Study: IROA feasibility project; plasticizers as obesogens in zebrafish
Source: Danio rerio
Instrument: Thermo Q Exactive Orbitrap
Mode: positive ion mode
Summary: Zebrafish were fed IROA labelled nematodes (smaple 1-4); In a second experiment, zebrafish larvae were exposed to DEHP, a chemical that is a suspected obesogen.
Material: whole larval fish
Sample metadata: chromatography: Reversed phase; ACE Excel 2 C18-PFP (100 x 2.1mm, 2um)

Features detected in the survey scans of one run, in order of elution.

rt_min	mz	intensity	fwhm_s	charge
7.87	432.280	2.1e5	2	1
7.87	523.226	5.1e4	2	-
7.87	437.236	4.5e4	2	-
7.87	267.120	2.5e5	2	1
7.87	227.128	1.2e5	2	1
7.87	297.130	8.2e4	3	-
7.87	90.521	6.6e4	4	-
7.87	119.001	6.1e4	28	-
7.88	209.078	3.3e5	3	1
7.88	169.086	2.9e5	2	1
7.88	204.122	1.7e5	2	1
7.88	155.154	1.4e5	5	1
7.88	187.097	5.7e4	3	-
7.88	225.052	4.2e4	2	-
7.88	232.155	8.8e4	2	-
7.88	144.992	5.9e4	50	-
7.89	221.170	4.2e4	5	-
7.89	208.133	4.1e4	3	-
7.89	199.987	2.8e5	255	-
7.89	89.507	1.7e5	2	-
7.89	344.714	6.0e4	2	2
7.90	201.124	4.8e4	2	-
7.90	281.136	1.0e5	2	1
7.90	341.157	8.4e4	3	-
7.90	323.085	6.4e4	2	-
7.90	159.557	1.5e5	2	2
7.90	197.100	1.2e5	2	-
7.90	183.102	7.6e4	4	-
7.90	309.130	6.6e4	2	1
7.90	171.065	5.9e4	2	-
7.90	70.514	4.3e4	3	-
7.91	239.125	6.1e4	2	-
7.91	108.536	6.0e4	2	-
7.91	223.093	5.5e4	4	-
7.92	88.076	1.6e5	41	-
7.92	156.042	2.4e5	49	-
7.93	82.022	1.4e5	18	-
7.93	83.517	6.5e4	13	-
7.94	89.507	1.9e5	3	-
7.94	220.116	1.8e5	2	1
7.95	173.081	7.6e4	2	-
7.97	225.109	5.2e4	2	-
7.97	70.514	4.4e4	2	-
7.97	98.014	8.8e4	143	-
7.98	267.120	2.4e5	2	1
7.98	309.130	5.9e4	2	1
7.98	245.137	4.1e4	2	-
7.98	90.502	7.3e4	2	-
7.98	337.088	6.4e4	3	1
7.98	90.507	5.6e4	9	-
7.99	211.094	6.0e4	2	-
8.00	476.306	1.2e5	2	1
8.00	73.532	5.8e4	16	-
8.00	377.144	4.8e4	2	1
8.01	102.063	4.8e4	2	-
8.02	90.521	8.9e4	5	-
8.02	89.507	1.7e5	4	-
8.02	77.999	4.8e4	4	-
8.03	267.120	2.2e5	2	1
8.03	227.128	1.3e5	2	-
8.03	271.115	9.9e4	2	-
8.03	128.107	7.7e4	3	-
8.03	200.175	7.0e4	2	-
8.03	262.165	5.6e4	2	-
8.03	290.195	4.0e4	2	-
8.03	149.023	3.1e5	3	1
8.03	177.100	1.6e5	2	1
8.03	143.070	5.1e4	3	-
8.03	86.060	4.6e4	3	-
8.03	70.514	4.0e4	7	-
8.04	167.033	1.1e5	3	1
8.04	90.549	9.2e4	11	-
8.04	144.021	8.3e4	3	-
8.04	197.078	3.0e5	2	1
8.04	99.044	9.4e4	2	-
8.04	157.086	8.3e4	2	1
8.05	229.146	1.9e5	2	1
8.05	212.120	4.4e4	2	1
8.05	239.088	1.2e5	2	1
8.05	90.503	8.9e4	13	-
8.05	102.006	6.2e4	6	-
8.06	182.107	8.8e4	3	-
8.06	83.517	6.1e4	3	-
8.07	90.548	9.0e4	2	-
8.07	185.080	5.9e4	3	-
8.09	90.521	8.1e4	2	-
8.09	309.130	8.9e4	4	1
8.09	253.140	8.4e4	2	-
8.09	83.037	6.8e4	16	-
8.10	160.097	5.4e4	2	-
8.10	271.115	1.5e5	2	1
8.10	269.135	1.3e5	4	1
8.10	90.549	9.0e4	5	-
8.10	166.117	5.4e4	2	-
8.11	253.104	6.2e4	2	-
8.11	70.514	4.1e4	2	-
8.11	520.333	7.8e4	1	1
8.11	127.112	7.3e4	6	-
8.12	173.081	8.8e4	2	-
8.12	109.101	5.4e4	6	-
8.12	155.070	4.2e4	2	-
8.12	274.139	4.0e4	2	-
8.12	297.129	1.0e5	4	-
8.12	172.106	7.9e4	2	-
8.12	147.100	6.2e4	2	-
8.12	102.005	4.5e4	3	-
8.13	163.063	8.0e4	2	-
8.13	166.086	6.7e4	2	-
8.13	329.157	3.2e5	2	1
8.13	183.141	2.4e5	2	-
8.13	111.541	2.2e5	3	-
8.13	174.110	2.1e5	2	-
8.13	152.108	1.7e5	2	-
8.13	76.030	1.4e5	2	-
8.13	281.135	1.4e5	2	1
8.13	226.127	1.3e5	2	-
8.13	176.126	1.3e5	2	-
8.13	144.081	1.2e5	2	-
8.13	229.130	1.0e5	2	-
8.13	108.536	9.3e4	2	-
8.13	75.030	7.8e4	2	-
8.13	183.576	7.4e4	2	-
8.13	113.036	7.1e4	3	-
8.13	100.529	6.7e4	3	-
8.13	312.086	6.4e4	2	-
8.13	195.993	5.2e4	140	-
8.13	170.561	5.1e4	2	-
8.13	152.102	4.9e4	2	-
8.13	97.029	4.8e4	2	-
8.13	195.084	4.3e4	2	-
8.13	179.566	4.1e4	1	-
8.13	179.110	3.1e5	2	-
8.13	230.138	1.7e5	2	-
8.13	171.089	1.1e5	2	-
8.13	174.570	8.9e4	2	-
8.13	154.990	8.8e4	141	-
8.13	345.130	7.5e4	2	-
8.13	156.966	6.0e4	50	-
8.13	90.507	5.7e4	4	-
8.13	108.518	5.7e4	3	-
8.13	341.158	5.7e4	6	-
8.13	141.072	5.3e4	3	-
8.14	100.029	1.7e5	250	-
8.14	89.507	2.0e5	7	-
8.14	88.525	4.3e4	3	-
8.14	99.014	9.5e4	13	-
8.14	269.171	4.7e4	2	-
8.14	102.062	4.6e4	4	-
8.15	234.133	5.9e4	3	-
8.15	190.122	4.4e4	2	-
8.15	172.096	4.1e4	3	-
8.15	199.095	4.0e4	5	-
8.16	90.521	7.4e4	2	-
8.16	77.999	5.2e4	10	-
8.17	330.204	7.9e4	3	1
8.17	191.068	5.3e4	2	-
8.17	169.086	1.9e5	5	-
8.17	89.507	1.9e5	8	-
8.17	90.503	8.8e4	6	-
8.17	102.007	6.6e4	4	-
8.17	299.090	6.4e4	2	-
8.18	248.111	9.0e4	2	1
8.18	73.532	6.4e4	5	-
8.19	256.129	1.7e5	2	-
8.19	274.140	5.2e4	2	-
8.19	94.521	4.6e4	23	-
8.19	309.130	8.7e4	3	1
8.19	83.517	5.9e4	4	-
8.19	166.086	5.7e4	2	-
8.21	90.550	7.1e4	4	-
8.21	90.506	7.1e4	3	-
8.21	262.165	5.7e4	2	-
8.21	102.063	5.2e4	1	-
8.21	267.120	2.6e5	2	1
8.21	90.507	5.8e4	2	-
8.21	245.137	5.5e4	2	-
8.22	564.361	4.2e4	2	-
8.22	223.093	4.2e4	3	-
8.23	211.094	2.5e5	2	1
8.23	278.159	4.7e4	3	-
8.23	329.156	1.2e5	3	1
8.24	99.014	8.6e4	5	-
8.24	341.157	5.0e4	2	-
8.25	269.135	2.0e5	2	1
8.25	170.118	1.9e5	2	1
8.25	188.128	1.5e5	2	1
8.25	210.110	6.8e4	2	-
8.25	253.104	4.1e4	6	-
8.26	172.096	8.0e4	2	-
8.26	234.132	5.9e4	2	-
8.27	242.149	1.4e5	2	-
8.27	178.117	9.3e4	2	-
8.27	283.115	1.7e5	2	1
8.27	313.162	1.2e5	2	1
8.27	299.090	7.8e4	2	-
8.28	123.040	5.4e4	140	-
8.28	91.528	4.2e4	21	-
8.29	265.104	1.2e5	2	1
8.29	295.114	1.1e5	2	1
8.29	168.065	1.1e5	3	1
8.29	73.532	6.7e4	18	-
8.29	70.514	4.4e4	3	-
8.29	83.517	5.4e4	2	-
8.30	227.128	4.7e4	2	-
8.30	99.014	8.8e4	10	-
8.30	152.947	5.1e4	23	-
8.30	297.130	5.0e4	2	-
8.30	202.144	1.3e5	2	-
8.30	353.156	4.1e4	2	-
8.31	281.100	5.2e4	2	-
8.32	102.062	5.7e4	2	-
8.33	83.037	5.9e4	9	-
8.33	230.150	7.0e4	2	-
8.34	91.024	1.8e5	141	-
8.34	231.153	9.3e4	2	-
8.34	90.548	8.9e4	24	-
8.34	97.534	5.5e4	22	-
8.35	231.123	5.9e4	3	-
8.35	192.102	1.4e5	2	-
8.35	287.088	7.2e4	2	1
8.35	83.517	6.7e4	7	-
8.35	77.999	5.7e4	12	-
8.36	213.111	5.4e4	7	-
8.36	244.129	1.2e5	2	-
8.36	313.162	1.2e5	2	1
8.36	236.110	7.1e4	2	-
8.37	137.132	1.5e5	4	1
8.37	283.151	1.0e5	2	1
8.37	269.135	9.3e4	4	1
8.38	309.130	9.1e4	2	1
8.39	209.115	1.4e5	4	-
8.39	151.112	5.7e4	4	-
8.39	311.146	4.4e4	6	-
8.40	283.115	1.3e5	2	1
8.40	265.104	9.8e4	6	1
8.40	169.122	7.5e4	4	-
8.40	278.159	6.1e4	2	-
8.40	299.089	6.0e4	2	-
8.40	143.070	4.0e4	3	-
8.40	235.094	9.8e4	6	-
8.40	273.133	6.6e4	3	-
8.40	162.008	4.7e4	50	-
8.41	290.159	1.3e5	3	1
8.41	311.088	1.2e5	3	1
8.41	83.037	5.5e4	3	-
8.41	197.070	5.6e4	2	-
8.42	89.507	2.1e5	10	-
8.42	130.509	4.7e4	50	-
8.42	283.151	5.7e4	2	-
8.42	83.037	5.4e4	1	-
8.43	90.550	8.7e4	4	-
8.43	208.116	6.4e4	2	-
8.43	228.134	2.2e5	2	-
8.43	273.167	1.8e5	4	1
8.43	216.133	1.5e5	2	-
8.43	251.185	1.4e5	5	1
8.43	220.116	1.3e5	2	1
8.43	187.097	6.0e4	3	-
8.43	172.133	4.4e4	13	-
8.44	168.110	1.1e5	2	2
8.44	180.081	5.2e4	3	-
8.44	181.122	4.5e4	3	-
8.44	287.089	1.1e5	2	1
8.44	199.107	4.6e4	3	-
8.45	297.130	4.8e4	3	-
8.45	244.128	1.4e5	2	-
8.45	236.110	7.2e4	2	-
8.45	232.123	6.9e4	2	2
8.45	99.044	4.4e4	3	-
8.45	236.130	8.0e4	2	-
8.46	353.156	7.0e4	3	1
8.46	90.521	8.9e4	4	-
8.46	83.037	5.1e4	3	-
8.46	341.157	4.3e4	3	-
8.47	179.110	1.3e5	2	-
8.47	109.101	9.6e4	2	-
8.47	127.112	5.1e4	3	-
8.48	90.507	6.1e4	4	-
8.48	169.086	1.7e5	8	1
8.48	357.235	5.8e4	1	2
8.49	102.006	6.9e4	6	-
8.50	90.506	4.8e4	2	-
8.50	89.507	1.8e5	1	-
8.50	99.014	8.1e4	6	-
8.50	128.107	5.4e4	11	-
8.50	367.172	4.2e4	3	-
8.51	130.024	1.6e5	3	-
8.51	229.141	8.7e4	8	-
8.51	313.070	3.0e5	3	1
8.51	126.505	1.7e5	3	-
8.51	385.219	1.3e5	2	1
8.51	117.500	1.1e5	2	-
8.51	107.013	6.9e4	2	-
8.51	201.050	6.7e4	2	-
8.51	157.061	5.3e4	2	-
8.51	113.528	4.9e4	2	-
8.51	354.095	4.7e4	3	-
8.51	138.514	2.9e5	2	-
8.51	505.132	2.3e5	2	1
8.51	305.029	2.1e5	2	1
8.51	257.008	1.9e5	2	1
8.51	153.018	1.7e5	2	-
8.51	405.081	1.6e5	2	1
8.51	489.170	1.6e5	1	1
8.51	285.521	1.6e5	1	-
8.51	125.023	1.5e5	2	-
8.51	278.159	1.5e5	3	-
8.51	190.002	1.4e5	3	-
8.51	135.042	1.4e5	2	-
8.51	158.526	1.3e5	2	-
8.51	459.255	1.2e5	2	1
8.51	228.990	1.2e5	3	-
8.51	318.049	1.1e5	3	1
8.51	254.044	1.0e5	2	-
8.51	738.225	9.8e4	1	1
8.51	136.531	9.6e4	2	-
8.51	129.509	7.7e4	2	-
8.51	231.028	7.4e4	2	-
8.51	278.060	7.3e4	3	-
8.51	276.951	6.2e4	2	-
8.51	511.152	5.3e4	2	-
8.51	527.113	5.1e4	3	-
8.51	217.997	4.7e4	3	-
8.51	148.039	4.1e4	3	-
8.52	141.532	1.3e5	2	-
8.52	170.034	1.1e5	3	-
8.52	140.010	9.7e4	3	-
8.52	272.054	8.5e4	2	-
8.52	207.158	6.7e4	9	-
8.52	121.019	5.6e4	2	-
8.52	108.494	5.2e4	3	-
8.52	128.028	4.7e4	2	-
8.52	221.999	4.1e4	2	-
8.52	331.079	5.8e4	3	-
8.52	70.029	5.2e4	2	-
8.52	260.149	4.6e4	2	-
8.52	108.536	4.3e4	3	-
8.53	143.106	7.2e4	4	-
8.53	353.156	4.8e4	3	-
8.53	306.190	2.2e5	3	1
8.53	292.174	5.6e4	2	-
8.54	115.075	1.5e5	4	-
8.54	329.156	9.5e4	2	1
8.54	90.506	6.7e4	2	-
8.54	299.089	8.8e4	2	-
8.54	211.095	4.2e4	5	-
8.55	285.130	1.5e5	2	1
8.55	363.237	5.0e4	3	-
8.55	89.507	1.9e5	3	-
8.55	253.104	5.6e4	5	-
8.56	82.022	1.7e5	36	-
8.56	73.532	7.0e4	2	-
8.57	139.075	6.5e4	5	-
8.57	279.170	4.9e4	2	1
8.57	129.091	6.0e4	5	-
8.57	148.554	4.6e4	2	-
8.57	254.069	4.4e4	2	-
8.58	175.096	2.3e5	2	1
8.58	136.544	1.6e5	3	-
8.59	213.112	1.1e5	3	1
8.59	235.094	9.4e4	3	1
8.59	341.157	9.1e4	3	1
8.59	269.135	6.2e4	5	-
8.59	156.042	1.8e5	88	-
8.59	99.014	8.3e4	18	-
8.59	102.063	5.5e4	1	-
8.60	90.503	9.3e4	5	-
8.60	70.514	4.6e4	23	-
8.61	295.114	1.4e5	2	1
8.61	290.159	4.6e4	2	-
8.61	311.089	4.6e4	2	-
8.62	313.162	1.9e5	3	1
8.62	89.507	1.9e5	3	-
8.62	142.123	6.0e4	3	-
8.63	265.104	7.1e4	3	-
8.63	82.019	4.4e4	12	-
8.64	102.062	7.1e4	3	-
8.66	363.237	6.3e4	2	1
8.66	168.110	4.0e4	3	2
8.66	144.032	4.6e4	6	-
8.66	149.045	3.3e5	6	-
8.66	167.055	2.5e5	6	-
8.66	190.071	1.8e5	7	-
8.66	82.022	1.6e5	9	-
8.66	123.080	1.3e5	4	-
8.66	200.101	8.5e4	2	-
8.66	287.088	8.3e4	2	1
8.66	181.122	6.6e4	2	1
8.66	294.191	5.4e4	2	-
8.67	355.172	5.5e4	7	-
8.67	194.080	4.8e4	2	-
8.70	349.114	9.2e4	2	1
8.70	345.131	5.4e4	2	-
8.70	324.200	5.1e4	2	1
8.70	283.115	2.5e5	2	1
8.70	278.159	1.0e5	2	-
8.70	271.152	7.4e4	3	-
8.70	297.129	5.5e4	5	-
8.71	299.089	7.6e4	2	-
8.71	90.504	8.4e4	10	-
